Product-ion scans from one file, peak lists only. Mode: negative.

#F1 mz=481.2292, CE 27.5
Weak (<20%) at m/z 131.0339.
Strong (>20%) at m/z 481.2275 / 349.1865 / 149.0446 / 101.0232 / 99.0076 / 89.0232 / 73.0282 / 71.0125 / 59.0125.

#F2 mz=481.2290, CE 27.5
Weak (<20%) at m/z 113.0232.
Strong (>20%) at m/z 481.2278 / 349.1868 / 149.0446 / 101.0232 / 99.0076 / 89.0232 / 73.0282 / 71.0125 / 59.0125.

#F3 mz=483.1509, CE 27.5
Weak (<20%) at m/z 111.0078 / 71.0126.
Strong (>20%) at m/z 59.0126.

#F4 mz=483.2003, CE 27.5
Weak (<20%) at m/z 113.0235 / 89.0233 / 85.0284 / 61.9871.
Strong (>20%) at m/z 152.9945 / 101.0229 / 78.9577 / 71.0125 / 59.0125 / 57.0332.

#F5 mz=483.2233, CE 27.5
Weak (<20%) at m/z 173.0083 / 112.0111 / 87.0074 / 67.0176.
Strong (>20%) at m/z 111.0076.

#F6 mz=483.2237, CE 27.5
Weak (<20%) at m/z 173.0085 / 112.0110 / 87.0075.
Strong (>20%) at m/z 111.0077.

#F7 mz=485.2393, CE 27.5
Weak (<20%) at m/z 173.0085 / 112.0109 / 87.0075 / 59.0125 / 57.0332.
Strong (>20%) at m/z 111.0076.

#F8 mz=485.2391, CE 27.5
Weak (<20%) at m/z 443.2285 / 367.2123 / 113.0231 / 89.0232 / 85.0281 / 73.0282.
Strong (>20%) at m/z 485.2389 / 101.0232 / 71.0125 / 59.0125.

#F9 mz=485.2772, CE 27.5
Weak (<20%) at m/z 173.0085 / 113.0120 / 112.0111 / 87.0076.
Strong (>20%) at m/z 111.0077 / 59.0126.

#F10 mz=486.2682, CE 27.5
Weak (<20%) at m/z 486.2699 / 338.2209 / 309.2225 / 187.1122 / 163.1118 / 147.0804.
Strong (>20%) at m/z 337.2172 / 88.0391.

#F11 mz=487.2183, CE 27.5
Weak (<20%) at m/z 283.0623 / 268.0369 / 205.1233 / 130.0867 / 113.0235 / 101.0233 / 73.0283 / 71.0126.
Strong (>20%) at m/z 59.0125.

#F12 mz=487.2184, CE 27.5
Weak (<20%) at m/z 180.0659 / 175.1116 / 163.1120 / 113.0233 / 101.0232 / 89.0233 / 73.0282 / 71.0126.
Strong (>20%) at m/z 205.1228 / 59.0125.

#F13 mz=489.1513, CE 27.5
Weak (<20%) at m/z 313.1188 / 269.1292 / 139.0029.
Strong (>20%) at m/z 175.0240 / 157.0132 / 121.0285 / 115.0025 / 87.0075 / 71.0125 / 59.0125.

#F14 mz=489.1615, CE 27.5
Strong (>20%) at m/z 235.0604 / 193.0498 / 175.0392 / 160.0157 / 134.0362 / 113.0233 / 101.0232 / 89.0231 / 71.0125 / 59.0125.

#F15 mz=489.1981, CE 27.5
Weak (<20%) at m/z 221.0662.
Strong (>20%) at m/z 323.0981 / 125.0234 / 119.0340 / 113.0234 / 101.0234 / 89.0232 / 85.0283 / 71.0126 / 59.0126.

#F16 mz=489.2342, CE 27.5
Weak (<20%) at m/z 447.2231 / 429.2115 / 113.0233 / 101.0232 / 99.0076 / 87.0076 / 85.0283 / 73.0282 / 71.0125.
Strong (>20%) at m/z 59.0125.

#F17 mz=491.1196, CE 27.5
Weak (<20%) at m/z 431.2679 / 242.0216 / 101.0232 / 71.0126.
Strong (>20%) at m/z 491.1190 / 329.0667 / 314.0414 / 313.0353 / 270.0169 / 59.0125.

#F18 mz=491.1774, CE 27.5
Strong (>20%) at m/z 491.1774 / 329.1235 / 149.0591 / 119.0343 / 113.0236 / 101.0234 / 89.0233 / 85.0284 / 71.0126 / 59.0125.

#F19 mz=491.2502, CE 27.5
Weak (<20%) at m/z 476.0963 / 314.0410 / 299.0194 / 285.0406 / 242.0216 / 71.0126.
Strong (>20%) at m/z 329.0668 / 313.0354 / 270.0169 / 59.0125.

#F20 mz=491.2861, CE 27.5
Weak (<20%) at m/z 329.2333 / 293.2121 / 211.1330 / 113.0233 / 101.0232 / 89.0231 / 85.0283 / 71.0125.
Strong (>20%) at m/z 491.2861 / 59.0125.

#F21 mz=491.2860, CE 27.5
Weak (<20%) at m/z 329.2337 / 293.2141 / 211.1335 / 171.1022 / 113.0233 / 85.0283 / 71.0125 / 59.0126.
Strong (>20%) at m/z 491.2866 / 229.1443.

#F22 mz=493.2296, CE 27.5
Weak (<20%) at m/z 450.2419 / 161.0452 / 113.0234 / 101.0233 / 85.0281 / 73.0283 / 71.0126 / 61.9870.
Strong (>20%) at m/z 449.2397 / 59.0126.

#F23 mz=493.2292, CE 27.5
Weak (<20%) at m/z 361.1867 / 332.1324 / 269.1291 / 101.0232 / 85.0283 / 73.0283 / 71.0126 / 59.0125.
Strong (>20%) at m/z 493.2299 / 331.1298.

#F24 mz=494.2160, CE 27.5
Weak (<20%) at m/z 432.2225 / 431.2196 / 171.0050 / 153.9986 / 96.9685 / 61.9870.
Strong (>20%) at m/z 152.9949 / 78.9577.

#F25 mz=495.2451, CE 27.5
Strong (>20%) at m/z 495.2449 / 333.1916 / 161.0446 / 113.0233 / 101.0232 / 89.0231 / 85.0282 / 73.0281 / 71.0126 / 59.0125.

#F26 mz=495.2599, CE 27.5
Weak (<20%) at m/z 495.2581 / 152.0833 / 113.0233 / 101.0231 / 89.0232 / 73.0282.
Strong (>20%) at m/z 453.2488 / 435.2384 / 71.0125 / 59.0125.

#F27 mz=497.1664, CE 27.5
Weak (<20%) at m/z 453.1756 / 199.0969 / 137.0961.
Strong (>20%) at m/z 497.1664 / 155.1069 / 153.0186 / 152.0106 / 109.0285 / 108.0205 / 59.0125.

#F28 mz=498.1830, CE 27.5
Weak (<20%) at m/z 391.1964 / 331.1756 / 113.0235 / 101.0231 / 89.0231 / 73.0281.
Strong (>20%) at m/z 349.1869 / 71.0125 / 61.9870 / 59.0125.

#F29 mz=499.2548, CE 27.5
Weak (<20%) at m/z 499.2567 / 337.2025 / 235.0609 / 193.0500 / 191.0703 / 175.0393 / 165.0913 / 134.0362 / 71.0125.
Strong (>20%) at m/z 59.0125.

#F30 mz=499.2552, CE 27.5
Weak (<20%) at m/z 481.2446 / 383.2427 / 310.2102 / 133.0132 / 72.9919 / 59.0126.
Strong (>20%) at m/z 309.2069 / 291.1969 / 115.0027 / 71.0126.

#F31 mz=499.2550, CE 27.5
Strong (>20%) at m/z 59.0125.

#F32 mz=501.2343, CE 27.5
Weak (<20%) at m/z 501.2316 / 173.0083 / 112.0109 / 87.0076 / 57.0332.
Strong (>20%) at m/z 111.0077 / 59.0125.

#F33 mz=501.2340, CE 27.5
Weak (<20%) at m/z 501.2354 / 173.0081 / 116.9275 / 113.0232 / 112.0111 / 87.0075 / 71.0124 / 67.0176.
Strong (>20%) at m/z 111.0076 / 59.0125.

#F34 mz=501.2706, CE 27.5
Weak (<20%) at m/z 71.0126.
Strong (>20%) at m/z 59.0125.

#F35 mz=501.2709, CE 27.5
Weak (<20%) at m/z 101.0233 / 89.0231 / 71.0125.
Strong (>20%) at m/z 59.0125.

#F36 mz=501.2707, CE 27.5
Strong (>20%) at m/z 59.0125.

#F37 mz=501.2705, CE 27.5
Weak (<20%) at m/z 173.0081 / 112.0108 / 87.0075 / 67.0177 / 57.0332.
Strong (>20%) at m/z 111.0076 / 59.0125.

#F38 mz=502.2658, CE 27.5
Weak (<20%) at m/z 305.2487.
Strong (>20%) at m/z 61.9870.

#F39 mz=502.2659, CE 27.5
Strong (>20%) at m/z 61.9870.

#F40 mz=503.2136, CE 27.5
Weak (<20%) at m/z 161.0446 / 73.0282.
Strong (>20%) at m/z 443.1916 / 311.1504 / 113.0233 / 101.0233 / 89.0233 / 85.0282 / 71.0126 / 59.0125.

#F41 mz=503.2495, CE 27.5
Weak (<20%) at m/z 444.1967 / 113.0233 / 73.0283.
Strong (>20%) at m/z 443.1913 / 311.1504 / 101.0231 / 89.0232 / 85.0282 / 71.0125 / 59.0125.

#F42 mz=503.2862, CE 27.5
Weak (<20%) at m/z 299.0556 / 167.1068 / 125.0236 / 113.0234 / 101.0234 / 89.0234 / 85.0284 / 71.0125.
Strong (>20%) at m/z 59.0125.

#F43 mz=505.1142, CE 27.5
Weak (<20%) at m/z 505.1140 / 417.0977 / 313.0716 / 225.0544 / 197.0603 / 181.0652 / 122.0320.
Strong (>20%) at m/z 121.0284.

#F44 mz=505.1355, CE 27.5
Strong (>20%) at m/z 505.1352 / 337.0929 / 323.0766 / 175.0393 / 161.0236 / 160.0157 / 134.0364 / 123.0441 / 121.0285 / 59.0125.

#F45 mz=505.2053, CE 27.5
Weak (<20%) at m/z 505.2066 / 331.1891 / 313.1789 / 262.1182 / 261.1104 / 173.0081 / 85.0282 / 59.0125.
Strong (>20%) at m/z 111.0076 / 87.0075.

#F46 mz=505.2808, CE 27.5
Weak (<20%) at m/z 431.2435 / 413.2335 / 285.2073 / 146.0318 / 121.0280.
Strong (>20%) at m/z 505.2808 / 163.0391 / 145.0285 / 119.0492 / 117.0335.

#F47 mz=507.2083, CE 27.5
Strong (>20%) at m/z 195.1020 / 151.1119 / 149.0447 / 131.0340 / 101.0232 / 99.0075 / 89.0232 / 73.0282 / 71.0126 / 59.0125.

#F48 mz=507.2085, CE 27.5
Weak (<20%) at m/z 161.0448 / 119.0339 / 113.0233 / 85.0282 / 73.0282.
Strong (>20%) at m/z 507.2092 / 101.0233 / 89.0232 / 71.0126 / 59.0125.

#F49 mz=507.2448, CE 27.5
Weak (<20%) at m/z 89.0231.
Strong (>20%) at m/z 447.2234 / 315.1813 / 161.0446 / 113.0233 / 101.0233 / 85.0282 / 73.0281 / 71.0125 / 59.0125.

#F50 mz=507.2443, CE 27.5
Weak (<20%) at m/z 161.0448 / 89.0234.
Strong (>20%) at m/z 447.2230 / 113.0232 / 101.0232 / 85.0283 / 73.0282 / 71.0125 / 61.9870 / 59.0125.

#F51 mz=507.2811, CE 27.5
Weak (<20%) at m/z 489.2704 / 119.0339 / 113.0234 / 101.0232 / 89.0232 / 85.0283 / 83.0125.
Strong (>20%) at m/z 507.2811 / 71.0126 / 59.0125.

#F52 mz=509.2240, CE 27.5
Weak (<20%) at m/z 161.0446 / 119.0338 / 113.0233 / 89.0232 / 85.0283 / 73.0283.
Strong (>20%) at m/z 509.2238 / 101.0232 / 71.0126 / 59.0125.

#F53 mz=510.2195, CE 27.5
Weak (<20%) at m/z 59.0126.
Strong (>20%) at m/z 61.9871.

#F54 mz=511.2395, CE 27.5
Strong (>20%) at m/z 511.2401 / 349.1868 / 179.0554 / 161.0447 / 119.0339 / 113.0233 / 101.0232 / 89.0232 / 71.0125 / 59.0125.

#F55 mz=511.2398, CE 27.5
Strong (>20%) at m/z 511.2397 / 349.1867 / 179.0553 / 161.0447 / 119.0339 / 113.0234 / 101.0232 / 89.0232 / 71.0125 / 59.0125.

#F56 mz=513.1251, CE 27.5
Weak (<20%) at m/z 337.0784 / 277.0561 / 259.0456 / 174.0155 / 115.0025.
Strong (>20%) at m/z 513.1246 / 163.0391 / 134.0363 / 119.0491 / 113.9948.

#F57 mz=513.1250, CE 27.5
Weak (<20%) at m/z 453.1039 / 338.0812 / 193.0501 / 174.0161 / 134.0363 / 115.0028 / 113.9946.
Strong (>20%) at m/z 513.1248 / 337.0777 / 277.0565.

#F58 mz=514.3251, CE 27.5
Weak (<20%) at m/z 59.0125.
Strong (>20%) at m/z 61.9871.

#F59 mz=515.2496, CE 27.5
Weak (<20%) at m/z 101.0233 / 73.0282 / 71.0125 / 61.9870.
Strong (>20%) at m/z 59.0125.

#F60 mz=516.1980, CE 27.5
Weak (<20%) at m/z 516.1980 / 431.2209 / 237.9734 / 171.0057 / 163.9358 / 96.9685.
Strong (>20%) at m/z 152.9949 / 78.9577 / 61.9870.

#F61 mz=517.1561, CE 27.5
Weak (<20%) at m/z 217.0502 / 132.0207 / 101.0233 / 89.0232 / 71.0125 / 59.0125.
Strong (>20%) at m/z 193.0499 / 175.0392 / 160.0157 / 134.0363.

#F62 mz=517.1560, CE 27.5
Weak (<20%) at m/z 194.0536 / 175.0394 / 160.0156 / 149.0598 / 137.0235 / 89.0233.
Strong (>20%) at m/z 517.1562 / 193.0499 / 178.0263 / 134.0363.

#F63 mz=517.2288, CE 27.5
Weak (<20%) at m/z 307.1034 / 163.0603 / 149.0962 / 125.0234 / 103.0388 / 101.0232 / 89.0232 / 85.0281 / 71.0125.
Strong (>20%) at m/z 59.0125.

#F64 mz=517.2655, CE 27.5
Weak (<20%) at m/z 415.2354 / 397.2227 / 116.9276 / 113.0233 / 101.0232 / 89.0231 / 85.0283 / 73.0282 / 71.0125.
Strong (>20%) at m/z 59.0125.

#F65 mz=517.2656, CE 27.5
Weak (<20%) at m/z 457.2453 / 149.0450 / 101.0231 / 89.0233 / 71.0126.
Strong (>20%) at m/z 59.0125.

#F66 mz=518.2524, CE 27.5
Weak (<20%) at m/z 518.2507 / 432.2227 / 431.2198 / 171.0056 / 96.9685.
Strong (>20%) at m/z 152.9949 / 78.9577.

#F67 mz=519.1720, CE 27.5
Weak (<20%) at m/z 326.1137 / 323.0997 / 136.0475 / 108.0203 / 93.0336 / 89.0234 / 71.0819 / 71.0125 / 59.0125.
Strong (>20%) at m/z 135.0442.

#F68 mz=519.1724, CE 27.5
Strong (>20%) at m/z 519.1683 / 235.0610 / 193.0499 / 175.0393 / 160.0158 / 134.0364 / 101.0234 / 89.0232 / 71.0125 / 59.0126.

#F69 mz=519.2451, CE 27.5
Weak (<20%) at m/z 519.2466 / 89.0233 / 73.0282.
Strong (>20%) at m/z 477.2341 / 161.0448 / 113.0234 / 101.0234 / 85.0283 / 71.0126 / 59.0126.

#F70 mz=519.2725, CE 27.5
Weak (<20%) at m/z 519.2723 / 171.0056 / 96.9684.
Strong (>20%) at m/z 152.9949 / 78.9578.

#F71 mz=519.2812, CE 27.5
Weak (<20%) at m/z 417.2498 / 399.2396 / 161.0444 / 113.0234 / 101.0232 / 89.0232 / 85.0283 / 73.0283 / 71.0125.
Strong (>20%) at m/z 59.0125.

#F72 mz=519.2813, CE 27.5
Weak (<20%) at m/z 459.2595 / 399.2393 / 325.1887 / 113.0233 / 101.0232 / 89.0234 / 85.0282 / 73.0283 / 71.0125.
Strong (>20%) at m/z 59.0125.

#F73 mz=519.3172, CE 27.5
Weak (<20%) at m/z 459.2593 / 399.2386 / 113.0233 / 89.0232 / 85.0283 / 73.0282.
Strong (>20%) at m/z 519.3174 / 101.0233 / 71.0126 / 59.0125.

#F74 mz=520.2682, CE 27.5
Weak (<20%) at m/z 520.2672 / 434.2395 / 171.0056 / 96.9685.
Strong (>20%) at m/z 433.2360 / 152.9950 / 78.9578.

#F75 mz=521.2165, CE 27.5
Weak (<20%) at m/z 380.1850 / 242.8914 / 171.0056 / 96.9686 / 61.9869 / 60.9918.
Strong (>20%) at m/z 431.2207 / 152.9950 / 88.9868 / 78.9578.

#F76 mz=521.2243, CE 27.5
Weak (<20%) at m/z 125.0233 / 99.0077 / 73.0283.
Strong (>20%) at m/z 293.0884 / 149.0451 / 101.0233 / 89.0233 / 71.0126 / 61.9871 / 59.0125.

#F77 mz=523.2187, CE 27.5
Weak (<20%) at m/z 362.1693 / 165.0549 / 121.0283 / 101.0232 / 89.0232 / 85.0282 / 71.0125.
Strong (>20%) at m/z 523.2174 / 361.1654 / 59.0125.

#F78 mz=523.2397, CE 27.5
Weak (<20%) at m/z 362.1690 / 113.0232.
Strong (>20%) at m/z 463.2172 / 361.1654 / 165.0549 / 149.0446 / 101.0232 / 89.0232 / 71.0125 / 59.0125.

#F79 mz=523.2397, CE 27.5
Strong (>20%) at m/z 523.2401 / 463.2179 / 361.2937 / 113.0232 / 101.0231 / 89.0232 / 85.0282 / 71.0126 / 61.9870 / 59.0125.

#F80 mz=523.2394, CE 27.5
Weak (<20%) at m/z 361.1875 / 199.1331 / 113.0233 / 101.0232 / 89.0231 / 85.0283 / 73.0282 / 71.0125 / 59.0125.
Strong (>20%) at m/z 523.2390.

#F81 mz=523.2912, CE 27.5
Weak (<20%) at m/z 464.2763 / 175.0210 / 111.0079 / 99.0076 / 72.9919.
Strong (>20%) at m/z 463.2701 / 423.2760 / 174.0162 / 156.0056 / 113.9949.

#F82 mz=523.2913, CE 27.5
Weak (<20%) at m/z 463.2707 / 423.2774 / 227.2015 / 175.0199 / 156.0057 / 152.9952 / 113.9949 / 99.0074 / 59.0123.
Strong (>20%) at m/z 174.0163.

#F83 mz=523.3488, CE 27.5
Weak (<20%) at m/z 119.0339 / 113.0233 / 89.0232 / 85.0283 / 73.0282.
Strong (>20%) at m/z 523.3489 / 361.2958 / 101.0233 / 71.0126 / 59.0125.

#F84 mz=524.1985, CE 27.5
Weak (<20%) at m/z 71.0125 / 59.0125.
Strong (>20%) at m/z 61.9870.

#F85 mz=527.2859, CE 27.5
Weak (<20%) at m/z 292.1998 / 253.0927 / 195.1384 / 111.0803 / 101.0230 / 89.0232 / 71.0125 / 59.0125.
Strong (>20%) at m/z 291.1966.

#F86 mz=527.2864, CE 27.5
Weak (<20%) at m/z 267.0723 / 249.0613 / 99.0076 / 59.0125.
Strong (>20%) at m/z 527.2886 / 277.2173 / 113.0234 / 85.0283 / 75.0076 / 71.0125.

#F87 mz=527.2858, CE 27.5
Weak (<20%) at m/z 292.1996 / 273.1861 / 253.0925 / 247.2064 / 165.1275 / 101.0232 / 89.0231 / 71.0125 / 59.0125.
Strong (>20%) at m/z 291.1965.

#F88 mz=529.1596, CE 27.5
Weak (<20%) at m/z 449.2024 / 59.0125.
Strong (>20%) at m/z 529.1590 / 96.9589.

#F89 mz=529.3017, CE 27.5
Weak (<20%) at m/z 249.0613 / 99.0075 / 87.0075 / 59.0126.
Strong (>20%) at m/z 529.3018 / 279.2329 / 113.0233 / 85.0282 / 75.0075 / 71.0126.

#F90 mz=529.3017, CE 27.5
Weak (<20%) at m/z 294.2159 / 275.2018 / 223.1327 / 195.1383 / 101.0231 / 89.0232 / 71.0125 / 59.0125.
Strong (>20%) at m/z 293.2123 / 253.0927.

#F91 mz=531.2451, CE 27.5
Strong (>20%) at m/z 205.1226 / 205.0710 / 163.0603 / 143.0340 / 103.0390 / 101.0232 / 89.0232 / 73.0282 / 71.0125 / 59.0125.

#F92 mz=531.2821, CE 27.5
Weak (<20%) at m/z 279.1350 / 235.1447 / 209.1289 / 141.0660 / 119.0491 / 59.0125 / 58.0285.
Strong (>20%) at m/z 531.2820 / 180.0658 / 115.0866.

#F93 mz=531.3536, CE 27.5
Weak (<20%) at m/z 489.3436 / 471.3325 / 161.0444 / 113.0231 / 101.0233 / 85.0284 / 71.0125.
Strong (>20%) at m/z 59.0125.

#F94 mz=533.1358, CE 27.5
Weak (<20%) at m/z 192.0226 / 191.0556 / 190.9595 / 147.0288 / 86.0317 / 84.0204 / 59.0125 / 57.0332.
Strong (>20%) at m/z 191.0190 / 85.0282.

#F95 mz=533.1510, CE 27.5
Weak (<20%) at m/z 411.1128 / 113.0235 / 99.0074 / 85.0281 / 75.0074 / 72.9917 / 71.0126 / 59.0125.
Strong (>20%) at m/z 533.1508 / 121.0284.

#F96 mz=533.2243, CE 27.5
Weak (<20%) at m/z 119.0340 / 113.0234 / 85.0283 / 73.0283 / 61.9873.
Strong (>20%) at m/z 101.0232 / 89.0233 / 75.0075 / 71.0126 / 59.0126.

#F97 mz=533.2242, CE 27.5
Weak (<20%) at m/z 179.0554 / 85.0282 / 73.0281.
Strong (>20%) at m/z 323.0976 / 119.0339 / 113.0233 / 101.0232 / 89.0232 / 71.0125 / 59.0125.

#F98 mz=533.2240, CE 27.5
Weak (<20%) at m/z 179.0553 / 161.0445.
Strong (>20%) at m/z 473.2027 / 119.0340 / 113.0233 / 101.0232 / 89.0232 / 85.0282 / 71.0126 / 59.0125.

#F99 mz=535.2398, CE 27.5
Weak (<20%) at m/z 493.2274 / 475.2181 / 161.0444.
Strong (>20%) at m/z 119.0339 / 113.0233 / 101.0233 / 89.0232 / 85.0282 / 71.0125 / 59.0125.

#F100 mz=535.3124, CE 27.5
Weak (<20%) at m/z 119.0339 / 113.0233 / 85.0282 / 73.0282.
Strong (>20%) at m/z 535.3122 / 101.0232 / 89.0231 / 71.0125 / 61.9870 / 59.0125.

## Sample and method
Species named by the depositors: Opuntia dillenii
Instrument: Q Exactive
Title: Reference metabolome of Opuntia dillenii, several tissues, redundant spectra removed
